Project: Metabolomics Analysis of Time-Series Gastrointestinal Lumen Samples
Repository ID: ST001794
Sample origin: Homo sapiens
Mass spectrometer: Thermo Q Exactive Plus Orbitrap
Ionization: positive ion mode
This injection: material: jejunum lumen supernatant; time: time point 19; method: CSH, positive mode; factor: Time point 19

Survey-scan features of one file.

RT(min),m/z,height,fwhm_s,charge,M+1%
7.82,170.028,9.2e4,9,-,-
7.83,294.244,1.4e5,8,-,-
7.83,178.135,1.2e5,4,-,-
7.83,256.047,9.9e4,5,-,-
7.84,414.870,1.4e5,5,-,-
7.84,181.171,1.1e5,2,-,-
7.84,399.396,1.0e5,3,-,-
7.84,379.918,1.0e5,5,-,-
7.84,1009.788,3.1e5,4,1,54
7.84,636.486,2.4e5,4,-,-
7.84,698.648,2.2e5,5,-,-
7.84,679.566,2.1e5,3,1,50
7.84,159.027,1.5e5,25,-,-
7.84,641.565,1.4e5,3,-,-
7.85,214.113,2.2e5,8,-,-
7.85,214.120,1.3e5,5,-,-
7.87,214.106,5.0e5,134,-,-
7.87,214.065,2.1e5,7,-,-
7.87,401.375,1.1e5,2,-,-
7.87,214.056,1.0e5,5,-,-
7.87,260.152,8.1e4,6,-,-
7.88,772.276,1.5e5,4,1,79
7.88,140.998,9.3e4,29,-,-
7.89,196.162,1.6e5,21,-,-
7.90,158.020,1.2e5,4,-,-
7.90,257.169,8.4e4,4,-,-
7.90,480.843,9.3e4,5,-,-
7.91,196.181,1.8e5,4,-,-
7.91,196.220,1.1e5,6,-,-
7.91,158.064,9.2e4,20,-,-
7.91,215.151,8.4e4,6,-,-
7.92,786.842,9.8e4,15,-,-
7.92,381.299,9.5e4,4,-,-
7.94,125.108,5.2e5,127,-,-
7.95,210.059,1.7e5,5,-,-
7.95,769.454,1.5e5,4,1,64
7.95,215.106,1.0e5,5,-,-
7.95,198.236,1.0e5,6,-,-
7.95,415.213,8.9e4,3,-,-
7.95,319.245,8.4e4,24,-,-
7.95,750.562,8.1e4,5,-,-
7.97,492.886,1.0e5,12,-,-
7.97,776.814,8.6e4,11,-,-
7.97,626.351,1.5e5,5,-,-
7.97,339.346,1.1e5,4,-,-
7.97,215.036,9.8e4,11,-,-
7.97,200.953,8.7e4,5,-,-
7.98,214.151,4.9e5,3,-,-
7.98,446.905,8.6e4,3,-,-
7.99,321.261,1.4e5,2,-,-
7.99,469.331,1.3e5,5,-,-
7.99,663.457,8.3e4,5,-,-
7.99,450.343,8.3e4,8,-,-
8.00,196.119,1.2e5,6,-,-
8.00,854.831,8.9e4,4,-,-
8.00,431.240,1.1e5,5,-,-
8.00,218.152,9.5e4,5,-,-
8.02,214.068,1.7e5,6,-,-
8.02,196.160,1.6e5,21,-,-
8.02,140.998,9.3e4,4,-,-
8.02,157.991,8.7e4,5,-,-
8.02,228.197,8.4e4,17,-,-
8.03,214.120,1.3e5,2,-,-
8.04,195.187,1.4e5,4,-,-
8.04,416.375,1.2e5,4,-,-
8.04,181.171,1.1e5,3,-,-
8.04,234.116,8.9e4,6,-,-
8.04,276.200,8.5e4,11,-,-
8.05,178.123,1.4e5,2,-,-
8.05,198.197,1.2e5,2,-,-
8.05,588.822,9.2e4,8,-,-
8.07,142.004,4.1e5,27,-,-
8.07,138.092,9.8e4,2,-,-
8.07,398.899,1.6e5,9,-,-
8.07,199.182,9.0e4,37,-,-
8.07,283.283,8.2e4,23,-,-
8.08,214.030,4.9e5,1,-,-
8.08,128.954,1.2e5,3,-,-
8.08,312.255,1.0e5,3,-,-
8.08,590.818,8.3e4,5,-,-
8.09,760.823,1.1e5,3,-,-
8.10,197.168,1.3e5,15,-,-
8.10,140.998,1.1e5,7,-,-
8.10,366.374,1.3e5,5,-,-
8.10,281.268,1.3e5,5,-,-
8.10,786.843,1.1e5,4,-,-
8.11,214.071,3.9e5,32,-,-
8.11,907.264,3.2e5,4,1,78
8.11,214.116,2.1e5,5,-,-
8.11,228.234,8.7e4,5,-,-
8.12,933.274,1.3e5,2,1,67
8.12,718.855,9.2e4,5,-,-
8.13,906.263,3.3e5,4,-,-
8.13,209.202,1.5e5,9,-,-
8.13,138.128,1.5e5,10,-,-
8.13,220.169,1.0e5,8,-,-
8.13,492.886,9.5e4,9,-,-
8.14,478.846,1.6e5,26,-,-
8.14,217.099,9.5e4,5,-,-
8.16,644.564,2.4e5,5,1,42
